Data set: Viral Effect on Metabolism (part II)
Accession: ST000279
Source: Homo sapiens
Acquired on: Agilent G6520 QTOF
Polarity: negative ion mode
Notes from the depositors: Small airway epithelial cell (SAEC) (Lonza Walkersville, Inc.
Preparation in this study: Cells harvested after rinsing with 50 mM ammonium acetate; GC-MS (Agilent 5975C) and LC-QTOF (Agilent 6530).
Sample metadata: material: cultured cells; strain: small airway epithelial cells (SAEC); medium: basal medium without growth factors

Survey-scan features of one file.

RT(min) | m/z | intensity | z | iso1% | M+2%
2.38 | 982.991 | 7.3e4 | 1 | 23 | 4
2.38 | 966.000 | 3.8e4 | - | - | -
2.38 | 940.001 | 1.6e4 | 1 | 23 | -
2.38 | 996.011 | 1.5e4 | 1 | 24 | 6
2.38 | 955.971 | 1.0e4 | 1 | 24 | 42
2.40 | 792.542 | 4.2e4 | 1 | 44 | 32
2.40 | 820.571 | 4.1e4 | 1 | 49 | 16
2.40 | 806.591 | 1.5e4 | 1 | 50 | -
2.40 | 847.595 | 1.3e4 | 1 | 61 | 26
2.40 | 765.564 | 1.2e4 | - | - | -
2.40 | 780.573 | 1.2e4 | 1 | 40 | 19
2.40 | 616.469 | 8.4e3 | 1 | 43 | -
2.40 | 698.551 | 8.0e3 | - | - | -
2.40 | 767.530 | 6.2e3 | - | - | -
2.40 | 671.466 | 5.5e3 | - | - | -
2.40 | 737.535 | 5.4e3 | - | - | -
2.40 | 738.510 | 4.2e3 | - | - | -
2.41 | 761.578 | 3.0e4 | - | - | -
2.41 | 816.572 | 1.9e4 | 1 | 45 | -
2.41 | 235.181 | 1.7e4 | - | - | -
2.41 | 844.600 | 1.5e4 | 1 | 49 | -
2.41 | 776.573 | 1.1e4 | 1 | 52 | -
2.41 | 788.543 | 7.5e3 | 1 | 42 | -
2.41 | 759.567 | 5.1e3 | 1 | 51 | -
2.43 | 233.154 | 2.0e4 | 1 | 25 | -
2.45 | 253.074 | 4.6e3 | - | - | -
2.46 | 356.102 | 5.9e3 | 1 | 15 | -
2.48 | 750.543 | 8.5e3 | 1 | 43 | -
2.50 | 363.090 | 3.2e4 | 1 | 16 | -
2.50 | 740.522 | 9.9e3 | 1 | 42 | -
2.50 | 722.510 | 9.0e3 | 1 | 47 | -
2.50 | 752.556 | 6.3e3 | 1 | 52 | 27
2.50 | 748.529 | 6.0e3 | 1 | 47 | -
2.50 | 1084.655 | 4.9e3 | 1 | 56 | 38
2.50 | 768.551 | 4.1e3 | 1 | 47 | -
2.51 | 742.537 | 2.7e4 | 1 | 47 | 28
2.51 | 724.527 | 1.6e4 | 1 | 51 | -
2.51 | 726.541 | 1.4e4 | 1 | 45 | -
2.51 | 696.495 | 5.7e3 | 1 | 50 | -
2.53 | 700.527 | 3.3e4 | 1 | 42 | 13
2.53 | 714.506 | 3.1e4 | 1 | 43 | -
2.53 | 716.521 | 1.8e4 | 1 | 39 | 12
2.53 | 698.511 | 1.7e4 | 1 | 45 | -
2.55 | 672.495 | 2.0e4 | 1 | 42 | 21
2.55 | 712.491 | 4.5e3 | 1 | 47 | -
2.56 | 688.490 | 1.2e4 | 1 | 40 | 16
2.56 | 686.476 | 8.6e3 | 1 | 45 | -
2.58 | 1056.624 | 6.4e3 | 1 | 56 | -
2.58 | 1040.627 | 4.4e3 | 1 | 56 | -
2.58 | 1058.637 | 4.3e3 | 1 | 49 | 20
2.60 | 1042.644 | 9.1e3 | 1 | 58 | 24
2.60 | 1014.613 | 6.4e3 | 1 | 55 | 32
2.63 | 705.205 | 1.9e4 | - | - | -
2.65 | 399.067 | 5.2e3 | - | - | -
2.65 | 794.948 | 4.5e3 | 1 | 18 | -
2.66 | 302.066 | 6.0e3 | 1 | 18 | 40
2.70 | 721.179 | 6.3e3 | - | - | -
2.71 | 388.154 | 8.8e3 | 1 | 24 | -
2.71 | 279.038 | 4.7e3 | 1 | 13 | -
2.76 | 506.288 | 4.2e3 | - | - | -
2.76 | 823.546 | 4.2e3 | 1 | 60 | -
2.78 | 266.089 | 7.8e3 | 1 | 20 | -
2.80 | 799.547 | 3.3e4 | 1 | 47 | -
2.80 | 797.532 | 3.2e4 | 1 | 48 | -
2.80 | 795.516 | 1.4e4 | 1 | 50 | -
2.81 | 773.532 | 1.5e5 | 1 | 42 | 17
2.81 | 771.516 | 6.9e4 | 1 | 44 | -
2.81 | 1115.649 | 7.1e3 | 1 | 61 | -
2.83 | 769.501 | 1.7e4 | 1 | 44 | -
2.83 | 243.062 | 5.2e3 | - | - | -
2.83 | 489.276 | 4.1e3 | 1 | 42 | -
2.85 | 745.501 | 7.4e4 | 1 | 43 | -
2.85 | 743.487 | 1.9e4 | 1 | 48 | -
2.85 | 1087.618 | 4.6e3 | 1 | 61 | -
2.88 | 719.485 | 2.0e4 | 1 | 45 | 29
2.88 | 717.470 | 1.2e4 | 1 | 40 | -
2.88 | 473.281 | 5.8e3 | 1 | 34 | -
2.90 | 285.100 | 1.4e4 | - | - | -
2.91 | 421.225 | 8.2e4 | 1 | 22 | 9
2.91 | 326.110 | 1.4e4 | - | - | -
2.91 | 464.312 | 1.1e4 | - | - | -
2.91 | 335.225 | 5.2e3 | 1 | 21 | -
2.93 | 763.341 | 1.4e4 | 1 | 38 | 15
2.93 | 776.550 | 8.2e3 | 1 | 31 | 13
2.93 | 469.282 | 6.4e3 | 1 | 29 | 10
2.93 | 351.221 | 4.4e3 | 1 | 32 | -
2.95 | 381.230 | 1.7e4 | 1 | 23 | 8
2.95 | 462.297 | 1.1e4 | 1 | 35 | -
2.95 | 425.256 | 1.1e4 | 1 | 30 | 11
2.95 | 321.209 | 8.7e3 | 1 | 20 | -
2.96 | 465.303 | 6.4e4 | 1 | 30 | 10
2.96 | 337.206 | 2.1e4 | - | - | -
2.98 | 747.516 | 5.5e4 | 1 | 46 | 14
2.98 | 307.194 | 1.7e4 | 1 | 15 | -
2.98 | 807.421 | 1.3e4 | 1 | 42 | 18
2.98 | 480.306 | 1.0e4 | 1 | 25 | -
2.98 | 1089.633 | 7.5e3 | 1 | 61 | 31
2.98 | 502.292 | 6.9e3 | 1 | 33 | -
2.98 | 679.320 | 4.1e3 | 1 | 46 | -
3.00 | 436.282 | 2.3e4 | 1 | 25 | -
3.00 | 778.398 | 6.0e3 | 1 | 48 | 19
3.01 | 478.292 | 2.8e4 | - | - | -
3.01 | 820.408 | 6.7e3 | 1 | 45 | -
3.01 | 500.276 | 4.3e3 | 1 | 32 | -
3.03 | 397.226 | 1.5e4 | 1 | 24 | 9
3.03 | 441.251 | 7.8e3 | 1 | 24 | 13
3.03 | 423.109 | 5.3e3 | - | - | -
3.03 | 323.191 | 5.0e3 | 1 | 25 | -
3.05 | 293.179 | 5.2e4 | 1 | 16 | 7
3.05 | 353.200 | 2.5e4 | 1 | 18 | 7
3.05 | 299.132 | 1.3e4 | 1 | 22 | -
3.05 | 635.294 | 1.3e4 | 1 | 30 | 15
3.05 | 695.316 | 4.7e3 | 1 | 38 | 19
3.05 | 476.278 | 4.3e3 | 1 | 33 | -
3.06 | 309.174 | 2.9e4 | 1 | 17 | -
3.06 | 479.291 | 9.5e3 | - | - | -
3.06 | 651.290 | 6.1e3 | 1 | 43 | -
3.06 | 452.276 | 5.9e3 | - | - | -
3.06 | 280.983 | 4.0e3 | - | - | -
3.08 | 621.278 | 4.7e3 | 1 | 35 | -
3.10 | 279.163 | 1.8e4 | 1 | 15 | 6
3.13 | 248.972 | 1.8e4 | 1 | 4 | -
3.13 | 450.261 | 9.8e3 | 1 | 28 | -
3.13 | 339.199 | 7.3e3 | 1 | 23 | -
3.16 | 265.148 | 7.6e4 | 1 | 15 | 7
3.16 | 607.262 | 2.1e4 | 1 | 30 | 11
3.16 | 230.986 | 5.0e3 | - | - | -
3.16 | 399.072 | 4.4e3 | - | - | -
3.18 | 955.970 | 1.1e4 | 1 | 20 | 32
3.18 | 1176.235 | 8.2e3 | 1 | 34 | -
3.18 | 393.372 | 4.1e3 | 1 | 34 | -
3.20 | 325.183 | 2.0e4 | 1 | 20 | 7
3.20 | 367.357 | 6.2e3 | 1 | 29 | -
3.21 | 239.077 | 4.2e3 | - | - | -
3.26 | 311.168 | 1.4e4 | 1 | 23 | -
3.26 | 365.341 | 8.6e3 | 1 | 27 | -
3.30 | 399.081 | 4.2e3 | - | - | -
3.36 | 297.151 | 6.3e3 | - | - | -
3.38 | 337.310 | 6.0e3 | 1 | 23 | -
3.41 | 355.284 | 7.7e3 | - | - | -
3.43 | 311.294 | 9.5e3 | 1 | 23 | -
3.43 | 223.100 | 4.6e3 | - | - | -
3.45 | 130.087 | 1.7e5 | 1 | 7 | 1
3.46 | 329.267 | 5.8e3 | 1 | 26 | 23
3.50 | 134.047 | 2.8e5 | 1 | 7 | -
3.50 | 209.084 | 2.2e4 | 1 | 12 | -
3.50 | 309.279 | 1.1e4 | 1 | 28 | -
3.53 | 887.564 | 1.0e5 | 1 | 48 | -
3.53 | 249.020 | 5.2e3 | - | - | -
3.53 | 873.577 | 4.5e3 | 1 | 52 | -
3.55 | 885.549 | 6.3e4 | 1 | 52 | -
3.55 | 305.248 | 1.4e4 | - | - | -
3.55 | 883.533 | 1.3e4 | 1 | 53 | -
3.55 | 379.251 | 1.0e4 | 1 | 30 | -
3.55 | 307.263 | 9.8e3 | 1 | 23 | -
3.55 | 342.242 | 5.4e3 | 1 | 28 | -
3.55 | 477.323 | 4.4e3 | - | - | -
3.56 | 198.074 | 6.9e3 | 1 | 9 | -
3.58 | 283.264 | 1.6e6 | 1 | 19 | 2
3.58 | 509.349 | 8.5e3 | 1 | 36 | -
3.58 | 495.334 | 4.7e3 | - | - | -
3.60 | 859.533 | 6.5e4 | 1 | 51 | -
3.60 | 328.229 | 9.5e3 | - | - | -
3.60 | 845.553 | 7.4e3 | 1 | 55 | -
3.63 | 861.549 | 1.4e5 | 1 | 48 | -
3.65 | 857.517 | 1.5e4 | 1 | 49 | -
3.65 | 847.563 | 6.6e3 | - | - | -
3.66 | 281.248 | 1.5e5 | 1 | 20 | -
3.66 | 821.549 | 7.9e3 | 1 | 45 | 21
3.66 | 386.272 | 7.0e3 | 1 | 30 | -
3.68 | 269.248 | 1.6e4 | 1 | 22 | -
3.70 | 833.518 | 1.2e5 | 1 | 45 | -
3.70 | 835.532 | 1.2e5 | 1 | 43 | 13
3.70 | 279.232 | 1.8e4 | 1 | 22 | -
3.70 | 271.228 | 5.3e3 | 1 | 22 | -
3.71 | 166.051 | 1.1e4 | 1 | 10 | -
3.71 | 819.535 | 6.0e3 | 1 | 49 | -
3.73 | 831.501 | 1.4e4 | 1 | 52 | -
3.73 | 384.256 | 7.0e3 | 1 | 32 | -
3.73 | 217.029 | 4.4e3 | - | - | -
3.75 | 807.502 | 6.3e4 | 1 | 46 | 21
3.75 | 793.522 | 6.6e3 | 1 | 48 | -
3.76 | 296.134 | 5.3e4 | 1 | 14 | -
3.76 | 805.486 | 1.6e4 | 1 | 50 | -
3.76 | 267.232 | 4.5e3 | - | - | -
3.76 | 467.303 | 4.4e3 | 1 | 38 | -
3.78 | 255.233 | 1.1e6 | 1 | 17 | 2
3.78 | 481.318 | 8.0e3 | 1 | 38 | -
3.78 | 351.221 | 7.8e3 | 1 | 25 | 14
3.78 | 449.294 | 4.2e3 | 1 | 32 | -
3.80 | 113.024 | 4.8e3 | - | - | -
3.81 | 529.157 | 6.2e3 | 1 | 27 | -
3.81 | 367.105 | 5.6e3 | - | - | -
3.81 | 535.303 | 5.0e3 | 1 | 30 | -
3.83 | 179.056 | 4.1e4 | 1 | 8 | -
3.83 | 700.357 | 5.3e3 | 1 | 36 | 17
3.85 | 358.241 | 2.0e4 | 1 | 24 | 9
3.85 | 215.033 | 1.2e4 | - | - | -
3.85 | 310.143 | 6.3e3 | - | - | -
3.85 | 779.469 | 5.4e3 | 1 | 49 | -
3.86 | 253.217 | 5.2e4 | 1 | 19 | -
3.86 | 297.243 | 3.5e4 | 1 | 19 | -
3.86 | 89.025 | 9.7e3 | - | - | -
3.86 | 399.105 | 5.5e3 | - | - | -
3.86 | 161.045 | 4.3e3 | - | - | -
3.88 | 241.217 | 2.2e4 | - | - | -
3.90 | 269.147 | 4.5e3 | - | - | -
3.91 | 1040.038 | 2.3e4 | 1 | 26 | -
3.91 | 1033.987 | 2.2e4 | 1 | 22 | -
3.91 | 1176.236 | 1.3e4 | 1 | 36 | -
3.91 | 940.000 | 1.0e4 | 1 | 21 | -
3.91 | 957.971 | 4.5e3 | - | - | -
3.93 | 509.287 | 3.2e4 | 1 | 29 | -
3.93 | 242.220 | 4.2e3 | - | - | -
3.95 | 472.199 | 1.5e4 | - | - | -
3.95 | 193.054 | 1.1e4 | - | - | -
3.96 | 507.272 | 4.7e3 | 1 | 37 | -
4.00 | 176.045 | 1.5e4 | - | - | -
4.01 | 227.201 | 5.3e4 | 1 | 17 | 2
4.01 | 323.258 | 4.7e3 | - | - | -
4.05 | 269.213 | 1.4e4 | - | - | -
4.05 | 343.152 | 9.2e3 | - | - | -
4.05 | 483.272 | 4.3e3 | 1 | 29 | -
4.10 | 175.043 | 1.2e5 | - | - | -
4.10 | 225.185 | 4.8e3 | 1 | 17 | -
4.11 | 481.255 | 5.5e3 | 1 | 29 | -
4.16 | 213.186 | 4.4e3 | - | - | -
4.18 | 299.259 | 2.2e4 | 1 | 21 | -
4.18 | 336.250 | 7.7e3 | - | - | -
4.20 | 271.105 | 1.3e4 | - | - | -
4.21 | 118.076 | 1.3e4 | - | - | -
4.21 | 256.135 | 5.6e3 | - | - | -
4.26 | 328.143 | 4.2e4 | 1 | 19 | -
4.26 | 156.064 | 8.5e3 | - | - | -
4.28 | 116.071 | 2.1e6 | - | - | -
4.28 | 199.170 | 1.2e4 | 1 | 14 | -
4.30 | 378.088 | 2.9e4 | - | - | -
4.33 | 458.187 | 3.7e5 | 1 | 19 | 4
4.33 | 379.081 | 7.6e4 | - | - | -
4.33 | 255.132 | 3.8e4 | - | - | -
4.35 | 117.075 | 1.2e5 | - | - | -
4.35 | 244.138 | 1.4e4 | 1 | 17 | 7
4.36 | 377.085 | 2.1e5 | - | - | -
4.38 | 496.143 | 6.4e3 | - | - | -
4.40 | 480.168 | 2.5e4 | - | - | -
4.40 | 380.084 | 1.1e4 | - | - | -
4.40 | 597.247 | 9.0e3 | - | - | -
4.43 | 472.180 | 8.1e3 | 1 | 23 | -
4.45 | 481.172 | 5.6e3 | - | - | -
4.46 | 185.154 | 4.6e3 | - | - | -
4.48 | 822.285 | 1.1e4 | - | - | -
4.48 | 271.227 | 5.9e3 | - | - | -
4.55 | 207.069 | 7.3e4 | 1 | 14 | -
4.61 | 209.069 | 4.1e3 | - | - | -
4.63 | 343.116 | 2.2e4 | - | - | -
4.63 | 171.139 | 1.5e4 | - | - | -
4.66 | 253.123 | 2.2e4 | - | - | -
4.68 | 341.109 | 7.3e5 | 1 | 13 | -
4.70 | 683.224 | 1.9e5 | 1 | 28 | 8
4.70 | 705.205 | 3.0e4 | 1 | 29 | -
4.70 | 164.071 | 2.8e4 | - | - | -
4.71 | 506.186 | 1.0e4 | 1 | 28 | -
4.71 | 254.127 | 4.5e3 | - | - | -
4.73 | 456.171 | 1.1e4 | 1 | 24 | -
4.75 | 1151.706 | 1.5e4 | 1 | 68 | 45
4.76 | 401.128 | 6.0e4 | 1 | 16 | 5
4.76 | 721.180 | 8.6e3 | - | - | -
4.76 | 741.182 | 5.0e3 | - | - | -
4.78 | 624.199 | 4.2e3 | - | - | -
4.80 | 490.158 | 1.3e4 | 1 | 25 | 15
4.83 | 404.103 | 5.1e4 | 1 | 15 | 4
4.85 | 157.123 | 5.5e4 | 1 | 10 | -
4.85 | 114.056 | 3.7e4 | - | - | -
4.85 | 148.044 | 1.6e4 | 1 | 12 | -
4.85 | 423.109 | 5.5e3 | - | - | -
4.86 | 545.197 | 3.0e4 | 1 | 29 | 8
4.86 | 239.078 | 5.5e3 | - | - | -
4.88 | 399.068 | 4.9e3 | - | - | -
4.88 | 567.179 | 4.6e3 | 1 | 34 | -
4.93 | 138.019 | 1.3e4 | - | - | -
4.98 | 129.056 | 1.8e4 | - | - | -
5.01 | 203.082 | 9.1e4 | 1 | 14 | -
5.11 | 599.318 | 1.1e4 | 1 | 31 | 11
5.13 | 225.069 | 7.4e3 | - | - | -
5.13 | 621.303 | 4.1e3 | 1 | 38 | -
5.15 | 143.107 | 6.1e3 | 1 | 12 | -
5.16 | 842.589 | 4.1e3 | 1 | 46 | -
5.18 | 840.574 | 4.7e3 | - | - | -
5.25 | 812.543 | 1.7e4 | 1 | 55 | -
5.25 | 597.303 | 5.6e3 | - | - | -
5.26 | 814.557 | 1.2e4 | - | - | -
5.26 | 282.084 | 9.1e3 | 1 | 17 | -
5.31 | 810.526 | 8.7e3 | - | - | -
5.31 | 815.561 | 5.5e3 | - | - | -
5.36 | 811.529 | 4.4e3 | - | - | -
5.38 | 187.133 | 5.5e3 | 1 | 16 | -
5.40 | 788.543 | 7.1e4 | 1 | 43 | 12
5.40 | 129.089 | 4.6e3 | - | - | -
5.45 | 808.509 | 4.7e3 | - | - | -
5.50 | 786.528 | 5.7e4 | 1 | 49 | -
5.50 | 784.511 | 8.3e3 | 1 | 48 | -
5.55 | 762.519 | 8.0e3 | - | - | -
5.56 | 746.531 | 4.3e3 | - | - | -
5.61 | 760.512 | 6.5e4 | 1 | 45 | -
5.63 | 782.493 | 5.4e3 | 1 | 51 | -
5.70 | 758.496 | 2.6e4 | 1 | 44 | -
5.75 | 718.502 | 4.3e3 | 1 | 41 | 16
5.85 | 732.480 | 1.4e4 | 1 | 43 | -
5.88 | 135.031 | 2.3e4 | - | - | -
5.88 | 61.989 | 4.2e3 | - | - | -
6.15 | 248.972 | 1.4e4 | - | - | -
6.26 | 289.059 | 4.5e3 | - | - | -
6.38 | 177.042 | 6.0e3 | - | - | -
6.56 | 164.035 | 8.4e3 | - | - | -
6.60 | 249.033 | 6.9e3 | - | - | -
6.61 | 267.073 | 3.5e4 | 1 | 15 | -
6.61 | 247.046 | 1.4e4 | - | - | -
6.68 | 233.045 | 7.5e3 | - | - | -
6.73 | 249.030 | 7.2e3 | - | - | -
6.75 | 180.066 | 9.8e3 | - | - | -
6.81 | 242.176 | 4.4e3 | - | - | -
6.88 | 118.051 | 1.1e4 | - | - | -
7.00 | 286.101 | 4.3e3 | - | - | -
7.14 | 147.066 | 6.3e3 | - | - | -
7.18 | 357.132 | 1.5e4 | - | - | -
7.19 | 497.136 | 8.0e3 | 1 | 23 | 14
7.23 | 329.086 | 2.6e4 | - | - | -
7.23 | 481.162 | 1.3e4 | 1 | 22 | 6
7.24 | 145.062 | 7.5e5 | 1 | 6 | -
7.24 | 313.112 | 9.4e4 | 1 | 14 | -
7.26 | 127.051 | 6.7e4 | - | - | -
7.26 | 109.040 | 6.9e3 | - | - | -
7.31 | 128.037 | 2.2e4 | - | - | -
7.64 | 183.017 | 8.4e3 | - | - | -
7.66 | 335.094 | 8.2e3 | 1 | 15 | -
7.68 | 121.029 | 5.4e3 | - | - | -
7.73 | 351.070 | 4.2e3 | - | - | -
7.78 | 343.093 | 5.5e3 | - | - | -
7.84 | 167.043 | 3.6e4 | 1 | 7 | -
8.23 | 982.992 | 1.4e5 | 1 | 19 | 3
8.23 | 1033.988 | 3.6e4 | 1 | 23 | -
8.23 | 955.971 | 3.0e4 | 1 | 21 | 36
8.23 | 996.011 | 2.3e4 | 1 | 22 | -
8.23 | 1176.235 | 2.0e4 | 1 | 40 | -
8.23 | 1040.036 | 1.8e4 | 1 | 25 | 7
8.23 | 939.998 | 9.2e3 | 1 | 23 | -
8.23 | 253.217 | 5.6e3 | 1 | 16 | -
8.33 | 247.041 | 1.5e4 | - | - | -
8.38 | 429.028 | 7.6e3 | 1 | 13 | 64
8.39 | 154.062 | 7.5e4 | 1 | 8 | 1
8.39 | 205.017 | 1.8e4 | 1 | 9 | -
8.39 | 260.978 | 8.3e3 | - | - | -
8.41 | 371.070 | 9.6e3 | - | - | -
8.41 | 262.976 | 5.2e3 | 1 | 10 | -
8.43 | 203.020 | 5.1e4 | - | - | -
8.43 | 322.112 | 4.2e3 | - | - | -
8.44 | 249.037 | 7.5e3 | 1 | 14 | -
8.44 | 257.073 | 6.1e3 | - | - | -
8.48 | 227.064 | 1.2e4 | - | - | -
8.49 | 214.044 | 4.2e3 | - | - | -
8.54 | 463.100 | 1.6e4 | - | - | -
8.56 | 465.097 | 6.4e3 | - | - | -
8.58 | 523.055 | 6.6e3 | 1 | 20 | 24
8.58 | 309.080 | 4.8e3 | 1 | 19 | -
8.59 | 521.058 | 8.3e3 | - | - | -
8.63 | 405.141 | 1.8e4 | 1 | 20 | -
8.66 | 723.180 | 4.9e3 | 1 | 34 | 46
8.69 | 665.222 | 7.2e3 | 1 | 31 | 18
9.16 | 261.060 | 4.8e3 | - | - | -
9.21 | 414.141 | 7.2e3 | - | - | -
9.24 | 392.159 | 1.3e4 | 1 | 21 | 9
9.24 | 212.021 | 5.9e3 | - | - | -
9.44 | 131.046 | 6.1e3 | - | - | -
9.49 | 92.928 | 6.5e3 | - | - | -
9.56 | 131.081 | 5.1e3 | - | - | -
9.59 | 357.008 | 6.5e3 | 1 | 15 | -
9.61 | 173.104 | 2.1e4 | - | - | -
9.63 | 729.005 | 7.2e3 | - | - | -
9.64 | 468.924 | 9.9e3 | - | - | -
9.64 | 116.972 | 7.6e3 | - | - | -
9.64 | 530.878 | 4.4e3 | - | - | -
9.66 | 411.201 | 4.5e3 | - | - | -
9.68 | 671.046 | 1.5e4 | - | - | -
9.71 | 355.004 | 2.6e4 | - | - | -
9.71 | 410.966 | 1.8e4 | - | - | -
9.73 | 790.958 | 4.6e3 | - | - | -
9.76 | 353.007 | 3.8e4 | - | - | -
9.76 | 673.043 | 1.7e4 | - | - | -
9.78 | 412.963 | 1.8e4 | 1 | 12 | -
9.78 | 989.086 | 4.1e3 | - | - | -
9.79 | 675.040 | 7.3e3 | - | - | -
9.81 | 615.085 | 2.4e4 | - | - | -
9.81 | 472.919 | 7.2e3 | - | - | -
9.81 | 614.090 | 7.2e3 | - | - | -
9.81 | 354.010 | 4.5e3 | - | - | -
9.83 | 731.002 | 1.1e4 | - | - | -
9.83 | 732.999 | 6.0e3 | - | - | -
9.83 | 94.925 | 4.2e3 | - | - | -
9.84 | 470.921 | 1.3e4 | - | - | -
9.84 | 931.127 | 7.2e3 | - | - | -
